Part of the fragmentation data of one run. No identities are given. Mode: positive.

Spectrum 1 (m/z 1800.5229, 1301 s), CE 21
strong (>30%): 237.626 237.688 323.236 1263.880 1291.855

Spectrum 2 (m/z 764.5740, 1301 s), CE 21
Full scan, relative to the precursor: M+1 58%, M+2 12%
strong (>30%): 102.128 764.574

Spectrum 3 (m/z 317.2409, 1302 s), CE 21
strong (>30%): 102.128
medium (5-30%): 70.893 141.151 247.106 309.827

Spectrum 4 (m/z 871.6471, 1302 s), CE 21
strong (>30%): 209.201
medium (5-30%): 128.941 146.864 188.938 209.074 499.347 772.846

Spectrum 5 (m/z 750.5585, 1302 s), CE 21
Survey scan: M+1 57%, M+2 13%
strong (>30%): 88.112 750.558

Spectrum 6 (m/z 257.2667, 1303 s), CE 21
strong (>30%): 257.267
weak (<5%): 77.881 78.095 96.868 134.954 157.155 195.014 254.265

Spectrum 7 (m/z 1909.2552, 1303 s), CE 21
strong (>30%): 170.220 221.608 244.208 254.994 442.147 647.705 1157.246

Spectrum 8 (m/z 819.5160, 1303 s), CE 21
strong (>30%): 143.847 156.176 188.051 332.968 383.353 414.061 436.322 508.146 523.879 590.804

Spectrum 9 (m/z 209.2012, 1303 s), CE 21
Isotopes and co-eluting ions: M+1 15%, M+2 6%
strong (>30%): 209.201
weak (<5%): 127.123 149.023

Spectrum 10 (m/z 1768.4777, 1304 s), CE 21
strong (>30%): 236.558 239.157 250.351 267.135 267.687 282.719 288.792 313.475 508.790 1003.167

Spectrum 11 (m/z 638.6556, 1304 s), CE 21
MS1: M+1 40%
strong (>30%): 102.128
medium (5-30%): 103.131 139.882 181.995 426.275 449.195 583.944

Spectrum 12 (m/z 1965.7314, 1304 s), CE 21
strong (>30%): 358.243 375.006 545.074 561.313 1080.319 1217.272 1440.509 1443.376 1505.814

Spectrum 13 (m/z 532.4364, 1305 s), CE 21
strong (>30%): 142.123
medium (5-30%): 59.165 67.826 73.241 91.978 100.237 103.878 117.333 221.730

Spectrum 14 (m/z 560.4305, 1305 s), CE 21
strong (>30%): 63.085 130.112 170.154 231.106 246.036 250.734 268.271 310.273 317.874 419.118 531.171 542.493

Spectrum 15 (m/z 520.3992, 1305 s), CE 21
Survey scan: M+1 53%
strong (>30%): 73.880 91.112 92.962 154.006 434.451 463.927

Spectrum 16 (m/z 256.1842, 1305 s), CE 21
strong (>30%): 256.184
weak (<5%): 125.107 194.009

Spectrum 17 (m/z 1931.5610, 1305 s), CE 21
strong (>30%): 162.692 196.238 213.096 276.453 278.436 357.271 393.636 635.338 802.231 813.912 932.491 1291.535 1577.207 1769.422

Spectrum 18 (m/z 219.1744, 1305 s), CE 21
strong (>30%): 219.174
weak (<5%): 142.902 177.092

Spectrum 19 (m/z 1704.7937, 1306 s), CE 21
strong (>30%): 161.320 174.114 221.085 466.472 576.334 721.872 728.925 736.973 844.563 983.960

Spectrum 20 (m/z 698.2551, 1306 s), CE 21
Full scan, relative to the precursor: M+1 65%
strong (>30%): 221.085 239.095 295.103 698.255
medium (5-30%): 76.088 114.910 149.045 149.954 291.273 369.121 376.365 513.503 552.426

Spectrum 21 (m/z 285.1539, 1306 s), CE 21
strong (>30%): 116.966 159.013 201.060 243.107 285.154
medium (5-30%): 50.021 59.051 63.026 97.092 105.062 199.045 241.091 241.975 246.114

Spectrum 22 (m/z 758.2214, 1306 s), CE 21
strong (>30%): 281.051 299.062 300.062 359.029 416.038 430.089 504.107
medium (5-30%): 85.884 124.892 149.045 282.054 360.030 415.036 429.088

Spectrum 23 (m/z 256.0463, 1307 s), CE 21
strong (>30%): 194.009 256.046
medium (5-30%): 125.107

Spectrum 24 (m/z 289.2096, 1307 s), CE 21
strong (>30%): 88.112
medium (5-30%): 120.945 128.164 129.976 167.113 252.093

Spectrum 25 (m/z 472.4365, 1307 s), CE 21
strong (>30%): 52.994 102.128 189.052 304.942 366.172 400.327

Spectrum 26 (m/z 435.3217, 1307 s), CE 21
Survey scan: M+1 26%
strong (>30%): 54.066 64.955 89.941 148.851 158.964 235.152 236.755 261.184 276.026 301.963 435.324

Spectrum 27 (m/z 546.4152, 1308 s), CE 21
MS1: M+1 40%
strong (>30%): 72.973 156.138 190.985 411.149 472.235 522.821 539.328

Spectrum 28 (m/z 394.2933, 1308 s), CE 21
strong (>30%): 94.108 111.851 114.952 150.027 209.118 323.846 342.811 368.226

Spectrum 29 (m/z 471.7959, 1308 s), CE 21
strong (>30%): 51.926 59.072 96.134 102.128 116.065 339.111 339.706 354.353

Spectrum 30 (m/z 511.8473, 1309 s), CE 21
strong (>30%): 133.086 218.788 265.928 327.201 406.792 409.311 511.844

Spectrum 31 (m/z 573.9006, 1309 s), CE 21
strong (>30%): 105.070 107.000 217.063 232.927 307.124 482.518 531.509 553.229

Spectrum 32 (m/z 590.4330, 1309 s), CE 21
strong (>30%): 102.128 330.845
medium (5-30%): 64.036 81.947 102.046 182.003 247.790 300.050 325.039 383.973 388.192 551.459 590.431

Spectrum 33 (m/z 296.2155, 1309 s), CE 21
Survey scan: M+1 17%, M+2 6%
strong (>30%): 207.186 296.215
medium (5-30%): 125.107
weak (<5%): 90.977

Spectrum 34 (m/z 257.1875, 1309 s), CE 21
strong (>30%): 257.188
weak (<5%): 67.890 164.136 195.012

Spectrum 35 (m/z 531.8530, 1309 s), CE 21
strong (>30%): 62.084 66.069 133.086 139.037 142.122 185.880 282.922 313.257 325.954 344.219

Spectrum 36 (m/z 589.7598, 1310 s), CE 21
strong (>30%): 102.128 330.845 533.846 589.760
medium (5-30%): 112.138 240.269 281.152 367.919 416.920 529.001 559.623

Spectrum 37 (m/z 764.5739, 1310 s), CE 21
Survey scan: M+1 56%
strong (>30%): 102.128 764.574

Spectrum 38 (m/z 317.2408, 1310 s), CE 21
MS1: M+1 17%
strong (>30%): 102.128
medium (5-30%): 55.549 61.700 83.446 94.820 146.814 153.699

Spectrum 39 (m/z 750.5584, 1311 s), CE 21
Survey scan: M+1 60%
strong (>30%): 88.112 750.558

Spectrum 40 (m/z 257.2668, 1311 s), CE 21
strong (>30%): 257.267
weak (<5%): 81.874 148.049 195.013 196.005

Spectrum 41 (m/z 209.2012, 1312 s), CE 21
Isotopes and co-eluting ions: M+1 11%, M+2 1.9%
strong (>30%): 209.201
weak (<5%): 149.023 167.034

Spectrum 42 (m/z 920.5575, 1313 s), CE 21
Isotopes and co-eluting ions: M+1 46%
strong (>30%): 920.556
medium (5-30%): 105.070 121.065 133.086 323.834 689.436 915.569
weak (<5%): 592.647 655.271

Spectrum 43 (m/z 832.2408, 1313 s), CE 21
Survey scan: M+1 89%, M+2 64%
strong (>30%): 355.070 832.238
medium (5-30%): 89.060 133.086 158.964 221.084 233.793 239.095 281.051 299.062 359.027 415.036 623.951 686.428

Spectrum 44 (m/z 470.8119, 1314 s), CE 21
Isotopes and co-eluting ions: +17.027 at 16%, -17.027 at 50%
strong (>30%): 132.023 135.999 167.092 294.048

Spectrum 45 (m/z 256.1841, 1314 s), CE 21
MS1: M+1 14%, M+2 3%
strong (>30%): 256.184
weak (<5%): 125.107 194.009

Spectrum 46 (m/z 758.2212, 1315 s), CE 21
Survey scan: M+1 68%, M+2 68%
strong (>30%): 149.045 184.073 239.095 281.052 299.061 300.063 359.028 360.028 430.090 503.108
medium (5-30%): 282.051 415.037 416.034 429.090

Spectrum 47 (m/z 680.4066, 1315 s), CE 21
strong (>30%): 680.406
medium (5-30%): 73.028 88.112 89.060 99.918 101.008 121.104 133.086 208.120 384.229 446.113 461.749 469.756 485.186

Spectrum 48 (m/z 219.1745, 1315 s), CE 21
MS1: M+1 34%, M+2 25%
strong (>30%): 219.174
medium (5-30%): 82.945
weak (<5%): 54.942 55.055 55.918 91.980 130.128 204.986

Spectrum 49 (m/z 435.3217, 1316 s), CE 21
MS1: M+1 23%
strong (>30%): 91.965 288.850 302.766 435.326

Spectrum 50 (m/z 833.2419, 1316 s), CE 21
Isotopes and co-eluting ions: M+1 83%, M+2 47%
strong (>30%): 87.899 94.112 184.168 187.968 287.008 315.910 355.070 356.071 747.498 812.131

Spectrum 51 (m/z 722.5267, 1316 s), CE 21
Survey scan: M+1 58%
strong (>30%): 663.453 722.526
medium (5-30%): 98.952 102.906 137.014 149.811 300.812 390.218 495.219 495.265 551.327 607.389

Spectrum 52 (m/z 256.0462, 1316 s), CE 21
strong (>30%): 194.009 256.046
medium (5-30%): 125.107

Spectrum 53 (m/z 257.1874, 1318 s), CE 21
strong (>30%): 257.188
weak (<5%): 54.947 84.871 87.944 94.043 153.172 195.013

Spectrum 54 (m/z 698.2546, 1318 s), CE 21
strong (>30%): 89.060 133.086 221.084 225.043 239.095 295.103 698.251
medium (5-30%): 105.070 135.040 176.191 439.850

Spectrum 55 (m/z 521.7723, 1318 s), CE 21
strong (>30%): 330.845 521.772
medium (5-30%): 89.060 271.176 344.059

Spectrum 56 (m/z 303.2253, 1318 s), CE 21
strong (>30%): 102.128
medium (5-30%): 64.906 219.111 255.955

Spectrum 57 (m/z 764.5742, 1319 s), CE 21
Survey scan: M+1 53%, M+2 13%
strong (>30%): 102.128 764.574

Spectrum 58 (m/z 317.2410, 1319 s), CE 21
strong (>30%): 51.994 102.128 137.985 218.078
medium (5-30%): 75.998 261.748 311.818

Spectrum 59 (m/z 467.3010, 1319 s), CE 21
strong (>30%): 133.086 318.792 408.787 426.799 467.302
medium (5-30%): 177.113 199.126 221.139 332.311 336.803 363.791 450.277 458.789 459.289

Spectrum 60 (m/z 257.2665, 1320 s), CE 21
strong (>30%): 257.267
weak (<5%): 102.912 129.850 194.011 195.014 216.813 224.981 225.001

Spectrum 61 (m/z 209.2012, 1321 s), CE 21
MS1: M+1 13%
strong (>30%): 209.201
weak (<5%): 149.023

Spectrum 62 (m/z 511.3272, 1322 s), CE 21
strong (>30%): 133.086 511.327
medium (5-30%): 155.099 158.964 177.112 221.138 502.813 503.314
weak (<5%): 235.793

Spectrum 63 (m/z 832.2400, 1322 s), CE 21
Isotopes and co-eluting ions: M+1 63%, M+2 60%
strong (>30%): 355.070 832.239
medium (5-30%): 181.162 239.096 262.788 281.051 299.062 415.037
weak (<5%): 481.562

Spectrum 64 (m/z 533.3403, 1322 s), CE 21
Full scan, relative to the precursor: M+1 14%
strong (>30%): 133.086 533.341
medium (5-30%): 177.112 221.139 524.828 525.331
weak (<5%): 178.939 188.124 205.124 243.152 265.167 298.830 435.464 458.944

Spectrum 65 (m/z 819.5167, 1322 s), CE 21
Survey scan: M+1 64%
strong (>30%): 86.091 325.188 412.054 717.478

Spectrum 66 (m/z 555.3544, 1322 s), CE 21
strong (>30%): 555.353
medium (5-30%): 133.086 177.112 221.137 546.839 547.343
weak (<5%): 199.125 215.162 266.819 319.792 458.188 505.500

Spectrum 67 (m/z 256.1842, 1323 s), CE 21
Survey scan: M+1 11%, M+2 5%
strong (>30%): 256.184
weak (<5%): 88.076 120.003 125.107 194.009

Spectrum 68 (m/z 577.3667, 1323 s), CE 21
strong (>30%): 577.367
medium (5-30%): 133.086 177.112 202.067 568.853 569.356
weak (<5%): 548.380

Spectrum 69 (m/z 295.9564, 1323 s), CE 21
strong (>30%): 125.107 207.186
medium (5-30%): 90.977 295.957
weak (<5%): 83.085

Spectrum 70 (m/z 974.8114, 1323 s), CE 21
strong (>30%): 120.894 158.964 226.951 294.939 362.927 702.860
medium (5-30%): 133.169 214.978 310.194 360.878 437.700 820.083

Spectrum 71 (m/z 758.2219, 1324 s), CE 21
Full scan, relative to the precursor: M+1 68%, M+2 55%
strong (>30%): 299.062 758.222
medium (5-30%): 149.045 221.085 225.043 281.052 341.018 355.070 359.029 415.037 429.090 503.108
weak (<5%): 184.074 295.104

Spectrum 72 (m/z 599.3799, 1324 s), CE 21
strong (>30%): 599.380
medium (5-30%): 133.086 177.112 199.125 221.139 590.868
weak (<5%): 159.891 197.782 239.179 262.326 333.245 390.200 471.771 591.369

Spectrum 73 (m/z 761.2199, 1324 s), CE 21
strong (>30%): 184.073 761.217
medium (5-30%): 91.108 158.965 216.923 226.951 301.058 312.707 330.201 352.898 488.871 556.859 624.848

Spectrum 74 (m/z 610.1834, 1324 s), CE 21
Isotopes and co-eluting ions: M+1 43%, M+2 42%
strong (>30%): 355.070 610.184
medium (5-30%): 89.060 193.806 195.831 221.084 281.051 309.822 513.412 567.793

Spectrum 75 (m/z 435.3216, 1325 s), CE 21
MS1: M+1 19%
strong (>30%): 77.091 99.891 197.973 298.253 410.068

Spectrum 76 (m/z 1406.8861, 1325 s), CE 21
strong (>30%): 151.927 207.057 252.293 258.028 562.284 598.081 692.819 966.009

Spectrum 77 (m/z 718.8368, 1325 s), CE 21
strong (>30%): 104.132 242.925 259.723 354.278 571.530

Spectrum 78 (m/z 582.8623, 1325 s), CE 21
strong (>30%): 63.963 90.977 179.022 310.914 316.240 364.130 533.311

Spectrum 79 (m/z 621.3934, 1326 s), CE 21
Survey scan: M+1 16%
strong (>30%): 133.086 621.394
medium (5-30%): 177.112 221.138 294.222 472.748 535.260 612.880 613.381
weak (<5%): 143.919 265.165 298.204 387.350 446.250

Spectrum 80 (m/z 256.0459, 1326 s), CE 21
strong (>30%): 194.009 256.046
medium (5-30%): 120.003 125.107
weak (<5%): 207.186

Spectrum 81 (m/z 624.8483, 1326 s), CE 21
strong (>30%): 88.112 104.968 126.105 216.926 221.084 226.951 239.095 256.799 295.103 352.170 369.122

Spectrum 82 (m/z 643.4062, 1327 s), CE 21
strong (>30%): 643.406
medium (5-30%): 177.112 199.125 199.921 300.093 436.710 595.883 634.892

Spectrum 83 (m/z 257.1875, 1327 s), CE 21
strong (>30%): 257.187
weak (<5%): 52.070 60.002 195.012 196.005 202.090

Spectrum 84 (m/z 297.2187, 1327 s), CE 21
strong (>30%): 208.189 297.219
medium (5-30%): 90.977 125.107 126.111 202.090 207.185
weak (<5%): 252.316

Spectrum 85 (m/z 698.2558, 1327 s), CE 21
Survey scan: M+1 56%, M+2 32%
strong (>30%): 105.070 221.085 369.122 698.253
medium (5-30%): 128.009 128.015 218.794 225.043 239.094 272.125 295.102 354.699 363.659 560.865

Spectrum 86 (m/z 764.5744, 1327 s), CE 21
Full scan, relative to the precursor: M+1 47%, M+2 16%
strong (>30%): 102.128 764.574
weak (<5%): 97.920 434.381

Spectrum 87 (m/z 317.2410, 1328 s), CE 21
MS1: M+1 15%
strong (>30%): 70.894 102.128 145.063 155.124 315.671

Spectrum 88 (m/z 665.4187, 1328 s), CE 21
strong (>30%): 665.417
medium (5-30%): 177.112 221.138 242.064 330.985 357.686 432.708 609.397 635.518

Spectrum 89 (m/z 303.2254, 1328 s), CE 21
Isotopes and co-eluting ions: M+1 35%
strong (>30%): 60.007 81.971 102.128 146.979
medium (5-30%): 62.999

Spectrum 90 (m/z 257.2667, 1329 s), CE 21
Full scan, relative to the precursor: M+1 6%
strong (>30%): 257.267
medium (5-30%): 195.013
weak (<5%): 98.989 196.005 214.878 225.772

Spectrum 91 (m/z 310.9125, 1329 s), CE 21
strong (>30%): 125.107 207.185
medium (5-30%): 106.950 125.102 174.938 208.189 271.250 283.972 310.913

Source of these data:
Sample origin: Homo sapiens; human cytomegalovirus
Instrument: Thermo Orbitrap Exploris 240
Time: 72 hours post infection
Dose: 100 ug/mL
Method: positive mode, reversed phase C18
Treatment: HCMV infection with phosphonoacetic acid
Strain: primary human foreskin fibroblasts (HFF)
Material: cultured primary fibroblast cells
Title: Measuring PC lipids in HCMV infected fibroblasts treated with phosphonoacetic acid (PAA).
